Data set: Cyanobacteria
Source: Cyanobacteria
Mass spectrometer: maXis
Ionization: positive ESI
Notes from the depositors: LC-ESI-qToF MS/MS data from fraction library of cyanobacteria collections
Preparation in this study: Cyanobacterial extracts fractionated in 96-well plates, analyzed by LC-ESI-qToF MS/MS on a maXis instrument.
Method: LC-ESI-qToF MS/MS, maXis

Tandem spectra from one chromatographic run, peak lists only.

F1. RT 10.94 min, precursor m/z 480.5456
141.0584/10; 166.9520/11; 196.9977/7; 208.8364/8; 226.0579/8; 234.0306/8; 275.0140/8; 396.9261/7; 410.9806/7; 421.2165/8; 438.8852/7; 440.9878/8; 441.0630/100; 442.0672/26; 447.9778/8; 448.5378/9; 478.0247/9; 478.0952/8

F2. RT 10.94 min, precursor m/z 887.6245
250.8376/5; 441.0677/9; 455.0727/100; 456.0740/32; 457.0261/5; 457.0778/12; 471.0481/7; 561.9434/5; 590.9611/6; 604.9168/6; 608.9666/6; 612.0865/5; 869.0998/6; 882.9904/11; 883.9983/10; 884.9996/5; 885.0914/16; 886.0009/8

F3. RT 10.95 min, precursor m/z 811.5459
150.0868/67; 184.9911/45; 200.9861/53; 301.0108/83; 373.0151/46; 385.0823/70; 387.0193/36; 443.2919/33; 457.0780/35; 485.1008/41; 497.1737/67; 541.1576/38; 556.1652/40; 569.1765/100; 570.1839/46; 611.2068/36; 669.2462/40; 809.3904/38

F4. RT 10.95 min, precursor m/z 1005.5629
226.8899/6; 430.8017/8; 457.1959/4; 576.3796/7; 577.3752/5; 589.3671/3; 590.3362/4; 659.1863/15; 661.0704/4; 775.3317/6; 935.8810/3; 937.3370/100; 938.3403/64; 939.3422/14; 958.3723/4; 959.2838/3; 960.3107/4; 1001.4031/4

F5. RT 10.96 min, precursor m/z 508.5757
158.9242/32; 166.9652/37; 262.9554/32; 274.0007/32; 284.2528/30; 295.0416/32; 306.8288/39; 335.0637/42; 345.8209/34; 346.7018/40; 356.0758/48; 396.0683/30; 439.2262/33; 441.1755/100; 442.1759/31; 449.6722/38; 474.2884/34; 506.2831/33

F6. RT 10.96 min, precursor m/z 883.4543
170.9651/5; 304.2141/6; 453.1710/8; 455.1910/100; 456.1953/26; 457.1914/7; 470.9807/8; 472.9770/10; 537.1301/6; 606.0791/9; 609.1021/6; 639.3209/8; 748.3224/5; 811.3262/6; 828.3270/6; 879.2724/6; 879.3608/5; 881.3514/7

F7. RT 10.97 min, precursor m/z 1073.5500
283.0735/3; 379.8059/3; 424.1907/4; 479.0047/4; 522.4606/3; 542.1391/4; 576.4053/4; 643.2455/6; 659.1918/4; 682.1852/3; 683.1623/4; 722.1570/4; 937.3333/100; 938.3422/46; 939.3397/17; 940.3338/11; 1028.3016/4; 1047.8824/3

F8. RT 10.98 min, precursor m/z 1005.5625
226.9530/3; 421.1317/2; 444.2516/2; 455.3187/3; 577.5292/2; 659.3591/4; 660.3644/3; 681.3633/3; 775.5364/4; 937.5887/100; 938.5875/73; 939.5862/17; 940.5908/5; 941.1205/2; 941.5876/4; 960.5571/3; 961.5932/3; 1005.5661/4

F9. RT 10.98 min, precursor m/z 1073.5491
139.0608/5; 295.1812/3; 399.8603/3; 447.2296/3; 473.2879/4; 479.3100/4; 522.3488/3; 647.3630/4; 649.2068/4; 659.3560/6; 797.5203/3; 937.5842/100; 938.5848/71; 939.5969/23; 940.5928/8; 959.5931/5; 1027.5272/4; 1028.5471/5

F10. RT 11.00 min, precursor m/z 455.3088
175.0169/2; 254.2874/2; 272.9647/2; 287.0453/2; 312.7055/2; 315.1554/2; 317.9552/2; 322.9625/2; 385.2456/2; 391.2864/2; 399.2086/2; 413.2660/2; 417.2760/2; 419.7505/2; 420.2112/2; 453.2886/2; 453.3519/3; 455.3145/100

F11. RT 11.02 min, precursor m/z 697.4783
134.0948/5; 183.2089/5; 265.1377/6; 302.9981/5; 311.2936/15; 312.3031/5; 395.2453/9; 422.8781/4; 428.7939/4; 430.9159/7; 471.2517/5; 614.4106/5; 632.3884/6; 676.8010/4; 693.4675/5; 694.4774/5; 695.4566/5; 697.4833/100

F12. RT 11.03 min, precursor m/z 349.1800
123.1144/7; 142.0752/9; 169.0493/5; 235.1204/5; 289.1928/7; 347.1314/7; 347.1642/6; 347.2160/4; 349.1848/100

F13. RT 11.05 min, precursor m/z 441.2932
170.9989/2; 171.0619/2; 217.1080/3; 261.0950/2; 273.1640/3; 286.3030/2; 315.1604/2; 345.2086/2; 353.1603/2; 373.1529/2; 400.2689/2; 438.2264/3; 438.5005/9; 439.1463/2; 439.2283/6; 439.3454/2; 439.5078/4; 441.2958/100

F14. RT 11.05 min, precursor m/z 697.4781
189.0845/5; 266.8484/4; 311.2900/8; 312.2927/8; 326.2443/5; 361.2102/5; 390.2779/5; 430.9123/6; 445.3032/4; 548.4645/5; 613.3832/5; 620.4344/4; 631.3243/6; 670.1900/4; 678.5646/4; 694.4650/5; 695.3912/5; 697.4835/100

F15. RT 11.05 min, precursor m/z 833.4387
146.9872/6; 158.9646/6; 195.1036/8; 226.9519/10; 413.2667/10; 489.9860/6; 555.2147/30; 556.2203/14; 557.2070/9; 588.2996/7; 605.2322/18; 607.2220/6; 697.4902/9; 787.4527/7; 829.7292/8; 831.4575/8; 831.6411/8; 833.4409/100

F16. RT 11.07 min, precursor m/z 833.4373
158.9628/3; 226.9493/9; 232.9178/4; 270.9890/5; 288.9988/4; 323.1905/3; 329.0333/7; 413.2847/4; 507.3917/4; 555.2238/29; 556.2230/7; 557.2224/6; 605.2362/23; 606.2311/10; 769.4173/4; 830.5744/3; 831.6014/4; 833.4446/100

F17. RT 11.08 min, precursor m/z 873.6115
226.9536/13; 436.8673/10; 441.2972/97; 442.3033/17; 455.3100/100; 456.3137/44; 507.3576/8; 535.2339/10; 536.2285/16; 595.2546/16; 596.2488/14; 615.5005/28; 681.4156/8; 803.4727/11; 808.4269/11; 841.5065/9; 842.5153/10; 857.4926/9

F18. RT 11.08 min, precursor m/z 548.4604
149.0809/10; 158.9631/8; 171.0592/15; 212.7650/8; 215.1016/8; 262.8659/9; 365.1683/9; 366.3439/10; 371.1652/9; 375.2275/11; 423.3675/9; 475.3096/10; 481.2470/8; 491.4181/8; 492.5776/8; 546.3468/11; 546.4423/65; 548.4641/100

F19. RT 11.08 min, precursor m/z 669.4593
158.9641/16; 226.9488/17; 249.1854/11; 259.9164/11; 272.2047/10; 281.1123/11; 311.2928/16; 312.2988/10; 442.3064/11; 463.9023/10; 532.8946/10; 585.2393/10; 634.3970/10; 665.4427/12; 665.4536/13; 666.4233/12; 667.4001/32; 669.4592/100

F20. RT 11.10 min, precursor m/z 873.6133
226.9501/8; 315.1511/10; 339.2058/8; 439.5088/9; 441.2953/83; 442.2983/20; 455.3130/100; 456.3152/49; 535.2350/18; 536.2533/11; 594.2424/17; 595.2510/9; 603.2815/11; 615.4910/25; 841.5119/20; 842.5146/18; 843.5093/9; 857.4966/12

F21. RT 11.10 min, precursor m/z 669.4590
164.9236/13; 226.9512/24; 256.9643/9; 283.2626/17; 297.2961/11; 310.3021/9; 311.2922/15; 312.3024/12; 404.2706/9; 441.3068/10; 553.8351/10; 575.4715/9; 587.5785/9; 602.5468/10; 665.4304/13; 667.3964/24; 667.5293/13; 669.4617/100

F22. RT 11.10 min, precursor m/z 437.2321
158.9630/7; 186.2201/8; 189.0187/7; 226.9490/8; 232.9925/7; 297.1006/7; 300.9690/9; 307.8085/8; 320.8584/7; 367.1896/7; 371.1638/9; 397.9593/7; 416.3924/9; 422.4222/7; 423.3427/8; 435.1389/11; 435.2526/10; 437.2357/100

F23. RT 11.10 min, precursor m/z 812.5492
150.1316/26; 209.1501/16; 230.9983/17; 259.0798/16; 307.2189/25; 325.2368/26; 375.2604/17; 469.2728/38; 497.3118/30; 585.4496/82; 586.4496/44; 681.4128/87; 682.4207/30; 747.4992/100; 748.4998/39; 789.2012/16; 808.5878/17; 812.5470/71

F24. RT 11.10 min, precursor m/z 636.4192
158.9636/23; 164.9231/9; 226.9514/29; 283.2617/18; 284.2652/9; 294.9408/11; 301.2298/12; 362.9257/33; 430.9141/27; 498.9224/10; 564.4763/10; 569.3010/15; 633.1296/10; 633.4142/11; 633.4606/16; 633.7304/11; 634.4034/26; 636.4277/100

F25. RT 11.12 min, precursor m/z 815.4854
285.2366/6; 469.2765/26; 470.2788/8; 519.2919/9; 520.2905/5; 521.2972/4; 585.4402/4; 586.4509/4; 747.5000/100; 748.5042/61; 749.5057/25; 750.5112/6; 769.4793/8; 770.4836/5; 811.4518/4; 812.4625/5; 813.4590/5; 813.5052/4

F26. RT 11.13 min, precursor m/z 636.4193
142.9391/36; 165.0605/41; 184.1140/33; 196.1163/29; 217.0785/34; 272.1520/29; 283.2655/59; 332.1421/32; 333.2125/29; 346.1404/29; 372.9648/34; 483.2667/36; 553.2829/36; 569.3113/45; 619.6265/36; 633.4570/36; 634.4034/57; 636.4137/100

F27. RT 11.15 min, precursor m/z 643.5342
166.0758/16; 179.0759/18; 180.0859/9; 235.1417/18; 277.1927/9; 289.1845/10; 303.2038/11; 345.2608/11; 388.3107/11; 401.3165/16; 415.3315/13; 416.3346/9; 443.3568/10; 471.3865/12; 541.4329/12; 625.5396/12; 640.4175/11; 643.5370/100

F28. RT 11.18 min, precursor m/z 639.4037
162.0662/10; 173.1501/10; 221.1322/13; 255.2330/22; 283.2649/18; 303.2112/28; 305.1241/15; 317.2701/12; 338.2144/10; 388.3130/12; 401.3165/16; 501.4010/16; 542.5040/10; 578.5266/10; 603.4765/11; 636.4171/11; 637.4006/21; 639.4090/100

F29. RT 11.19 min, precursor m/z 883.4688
441.2919/5; 455.3110/4; 456.3277/5; 469.2840/10; 469.3340/8; 470.2687/7; 494.5728/5; 583.2471/6; 609.2745/5; 747.5032/100; 748.5033/34; 749.5071/9; 750.5033/7; 879.4993/5; 880.4752/4; 881.4929/8; 881.6244/5; 881.7268/4

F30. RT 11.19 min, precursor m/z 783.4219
122.0944/5; 226.9450/4; 232.9197/4; 251.1338/4; 270.9862/8; 285.2434/5; 329.0257/5; 369.2384/5; 441.2998/5; 455.3265/5; 520.5175/5; 527.1952/8; 555.2156/21; 556.2261/12; 583.2535/13; 615.5644/4; 650.4182/4; 783.4261/100

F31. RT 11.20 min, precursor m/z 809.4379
150.1295/8; 229.2182/6; 313.2805/6; 375.2747/6; 481.3981/7; 553.2079/14; 554.2021/8; 555.2111/7; 581.2296/8; 582.2448/6; 583.2518/22; 584.2552/9; 585.2518/9; 587.4532/6; 747.4964/23; 753.6876/6; 807.5059/12; 809.4435/100

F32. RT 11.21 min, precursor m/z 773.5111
135.1218/2; 243.0821/3; 261.2243/3; 296.9680/2; 311.2546/4; 493.2754/2; 495.2937/15; 496.3007/7; 497.2968/2; 519.2903/8; 520.2976/3; 521.3005/2; 547.3287/2; 636.4132/2; 770.5802/3; 771.4877/18; 771.5914/3; 773.5162/100

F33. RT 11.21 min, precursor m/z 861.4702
270.9910/4; 305.1778/5; 323.1999/4; 439.5072/4; 441.2980/34; 442.3001/16; 583.2509/28; 584.2486/11; 605.2377/14; 606.2290/4; 607.2345/4; 637.4815/4; 815.5204/4; 858.4964/4; 858.7256/4; 859.4797/6; 859.5393/12; 861.4760/100

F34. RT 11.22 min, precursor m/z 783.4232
164.0453/4; 235.1355/4; 249.1517/4; 270.9910/4; 301.2240/3; 349.2057/4; 527.1875/6; 555.2230/30; 556.2276/7; 557.2274/3; 561.4493/5; 583.2509/4; 646.4173/4; 648.4203/5; 735.4801/4; 781.5312/6; 781.6550/4; 783.4318/100

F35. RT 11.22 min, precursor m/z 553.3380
268.2723/11; 284.2591/100; 285.2619/31; 296.3546/13; 312.2883/17; 337.1620/10; 441.2140/14; 465.2477/13; 477.7388/11; 497.2793/97; 498.2867/40; 536.5470/15; 537.5728/16; 547.9537/11; 550.6252/78; 551.3579/87; 551.6336/40; 553.3329/15

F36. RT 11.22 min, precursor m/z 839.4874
313.2665/12; 335.2553/13; 353.2621/19; 357.2370/13; 375.2518/26; 495.3000/16; 496.2904/13; 613.4843/100; 614.4836/42; 615.4892/12; 773.5200/99; 774.5229/36; 795.5185/17; 835.4625/33; 836.4669/23; 837.4711/15; 837.5897/16; 839.4957/88

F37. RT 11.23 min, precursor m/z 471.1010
116.0531/6; 126.0990/6; 172.1158/23; 192.0456/7; 210.0755/6; 252.8773/6; 265.9640/8; 284.0227/5; 286.0548/6; 403.1289/5; 409.3280/6; 427.2913/7; 449.2005/6; 468.2448/7; 468.7979/6; 469.3306/53; 469.3920/11; 471.1064/100

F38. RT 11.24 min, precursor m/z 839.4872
226.9524/10; 301.2140/8; 353.2622/17; 375.2459/17; 495.2943/20; 496.2958/8; 519.2890/8; 555.2191/8; 613.4777/85; 614.4848/21; 616.4873/9; 773.5175/98; 774.5191/46; 835.4623/21; 836.4623/17; 837.4579/11; 837.5458/9; 839.4933/100

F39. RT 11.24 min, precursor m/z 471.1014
99.9241/9; 149.0593/12; 172.1164/41; 189.0165/9; 218.0768/11; 231.7369/10; 270.0432/11; 329.1295/9; 339.1884/10; 423.3070/10; 429.2794/9; 433.9706/9; 468.7946/17; 468.9646/9; 469.1585/10; 469.2576/16; 469.3237/64; 471.1035/100

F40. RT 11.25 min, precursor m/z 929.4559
315.1721/8; 323.2191/7; 375.0356/7; 494.5621/33; 510.5602/10; 547.4083/7; 583.2592/16; 605.2350/12; 607.2309/8; 798.4351/7; 861.4721/100; 862.4769/54; 863.4875/23; 864.4809/12; 926.6066/8; 927.5803/10; 927.7619/9; 929.4600/57

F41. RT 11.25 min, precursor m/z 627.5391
148.0094/7; 158.9659/9; 223.0909/8; 242.2628/9; 272.2380/7; 282.3201/9; 362.9344/9; 365.2260/8; 533.3955/7; 550.4778/7; 561.4566/7; 581.5692/8; 624.3691/7; 624.4117/10; 624.6149/8; 625.3810/13; 625.5173/26; 627.5424/100

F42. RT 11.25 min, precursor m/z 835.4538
137.0619/10; 158.9634/16; 221.0601/10; 313.2687/17; 333.1262/10; 353.2701/14; 375.2505/26; 415.1886/11; 555.2203/21; 579.2177/10; 607.2432/14; 613.4813/83; 614.4797/28; 615.4832/11; 704.4293/10; 773.5115/36; 833.4443/12; 835.4550/100

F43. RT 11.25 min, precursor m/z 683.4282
127.0367/7; 195.0984/8; 199.0895/9; 256.2320/9; 265.1583/8; 266.1830/8; 319.1190/8; 414.2284/8; 457.2742/8; 469.3266/7; 496.2690/7; 515.1931/8; 613.3478/8; 618.4096/8; 639.4996/8; 653.3943/8; 681.4824/13; 683.4319/100

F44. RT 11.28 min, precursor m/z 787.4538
249.0009/8; 278.2950/9; 313.2736/12; 323.2220/10; 353.2686/13; 536.6034/9; 557.2227/13; 561.4502/16; 603.4968/8; 650.4491/8; 783.4246/25; 784.4274/20; 784.6107/10; 785.4327/25; 785.5504/15; 785.6254/12; 785.6644/8; 787.4622/100

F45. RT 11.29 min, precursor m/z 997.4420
415.2834/13; 441.2988/28; 442.2874/14; 452.2795/11; 469.3142/14; 576.5341/44; 577.5383/31; 578.5457/14; 579.3630/16; 773.5201/13; 861.4736/100; 862.4698/48; 863.4847/26; 864.4681/14; 929.4577/17; 952.4576/12; 995.6671/11; 997.4509/55

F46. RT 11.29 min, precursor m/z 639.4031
179.0826/4; 253.1367/4; 283.2616/5; 284.2708/4; 317.1924/5; 363.2786/4; 379.1823/4; 401.3264/6; 417.2834/5; 428.2829/4; 471.3809/4; 513.4020/100; 514.4008/7; 575.5309/4; 636.4106/5; 637.4062/13; 637.5214/6; 639.4091/34

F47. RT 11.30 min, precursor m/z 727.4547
173.0953/9; 181.1143/9; 284.0562/9; 298.1760/9; 365.3709/9; 438.2294/11; 493.3046/9; 612.5032/10; 642.4417/9; 654.9368/10; 659.3671/9; 660.4385/9; 683.5558/9; 685.4379/43; 686.4321/17; 725.3932/10; 725.6821/10; 727.4567/100

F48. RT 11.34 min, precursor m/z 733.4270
147.1204/6; 290.1035/6; 311.2680/6; 351.1567/5; 507.2899/6; 521.3081/6; 534.2585/11; 535.2603/7; 567.3846/7; 647.3326/6; 663.3599/6; 691.3848/12; 692.3828/10; 693.3778/6; 705.4112/6; 730.8155/6; 731.5891/7; 733.4316/100

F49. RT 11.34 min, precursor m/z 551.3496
119.0884/9; 150.1229/10; 210.2169/11; 226.2492/10; 253.1527/10; 271.2841/11; 276.2655/15; 284.2587/26; 296.3308/11; 467.2953/12; 471.3596/10; 476.3442/11; 481.2618/14; 522.5807/11; 536.5359/11; 548.4850/10; 549.3015/21; 551.3565/100

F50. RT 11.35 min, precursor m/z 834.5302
226.9560/10; 261.2341/10; 264.1231/10; 313.2746/48; 335.2558/21; 353.2657/16; 375.2489/46; 376.2393/10; 573.4756/15; 591.4963/19; 613.4840/100; 614.4815/49; 614.5267/15; 655.4899/13; 741.5255/17; 742.0233/10; 831.4952/12; 831.5675/11

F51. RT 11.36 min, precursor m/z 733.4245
133.0831/8; 285.2411/10; 383.1633/9; 405.1172/9; 475.2685/8; 507.4300/10; 534.2587/20; 534.3807/9; 563.3455/10; 664.4500/22; 675.8445/9; 691.3777/16; 692.3881/20; 729.5195/9; 730.4684/13; 730.5905/11; 731.4314/12; 733.4332/100

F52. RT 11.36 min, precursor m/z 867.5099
438.4974/16; 441.2858/9; 455.3204/13; 494.5627/8; 519.2873/9; 521.3086/9; 576.5212/10; 585.2532/12; 586.2651/9; 607.2312/10; 799.5353/100; 800.5327/28; 801.5397/23; 862.4734/11; 863.4808/76; 864.4844/51; 865.4861/23; 865.6194/10

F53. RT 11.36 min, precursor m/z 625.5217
217.1002/8; 259.1165/8; 271.2516/7; 276.2450/8; 284.2512/7; 295.1918/8; 347.1683/9; 475.2121/7; 510.3921/8; 515.3165/7; 555.2905/7; 611.5101/8; 622.4458/8; 623.2054/10; 623.3098/10; 623.3857/11; 623.5227/11; 625.5267/100

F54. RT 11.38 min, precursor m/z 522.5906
150.1328/3; 159.1094/4; 164.1017/4; 254.2906/4; 270.3130/6; 359.2144/4; 371.1631/4; 437.2354/4; 451.2655/4; 461.4782/4; 519.2361/4; 519.2859/4; 519.3936/5; 519.4480/5; 519.5493/4; 519.8392/4; 520.5742/6; 522.5967/100

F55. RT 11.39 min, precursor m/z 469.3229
116.0546/10; 141.1237/8; 153.0895/9; 172.1166/10; 197.0741/9; 230.0507/9; 287.1532/10; 293.1684/9; 306.2868/8; 316.1239/10; 397.1523/8; 429.2971/11; 466.3236/8; 466.3716/8; 466.5291/8; 467.2873/17; 467.3647/14; 469.3269/100

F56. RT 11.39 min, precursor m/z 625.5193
184.0745/6; 200.9838/6; 211.0834/6; 216.9185/7; 239.2415/8; 245.0647/7; 315.2013/7; 540.2698/7; 558.0035/7; 561.4677/6; 604.9503/6; 621.4076/6; 623.3231/6; 623.3742/13; 623.5194/8; 623.8264/5; 623.9109/8; 625.5285/100

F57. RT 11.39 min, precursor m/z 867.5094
313.2705/12; 417.3167/12; 438.5049/25; 453.3260/12; 455.3125/16; 494.5688/12; 521.2951/14; 583.2568/14; 584.2387/15; 586.2637/20; 607.2341/14; 799.5290/74; 800.5284/29; 801.5453/21; 863.4805/100; 864.4789/79; 865.4725/50; 865.6353/21

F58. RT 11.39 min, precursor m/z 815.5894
150.1280/20; 150.1548/15; 214.0768/15; 277.2180/18; 313.2688/32; 321.1670/43; 356.0787/22; 455.3275/17; 587.3939/44; 591.4999/46; 592.5030/28; 625.9351/16; 747.4960/17; 811.7339/15; 813.4536/17; 813.6383/22; 813.6804/20; 815.5973/100

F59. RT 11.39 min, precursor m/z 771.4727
109.1073/10; 190.0852/8; 219.1746/8; 226.9505/8; 281.1237/9; 355.2362/9; 377.2321/8; 419.2685/9; 587.3713/8; 626.5823/9; 682.4964/9; 709.4830/8; 749.8267/10; 768.6398/10; 769.4153/11; 769.6743/10; 769.7134/13; 771.4811/100

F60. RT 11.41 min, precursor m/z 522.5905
113.1357/4; 170.8155/4; 240.2716/7; 262.2540/4; 270.3154/15; 282.3145/8; 283.1821/4; 316.1839/3; 325.1685/4; 451.2484/4; 480.3345/5; 488.8305/4; 504.4764/4; 519.3958/4; 520.3263/4; 520.5656/10; 520.5922/8; 522.5964/100
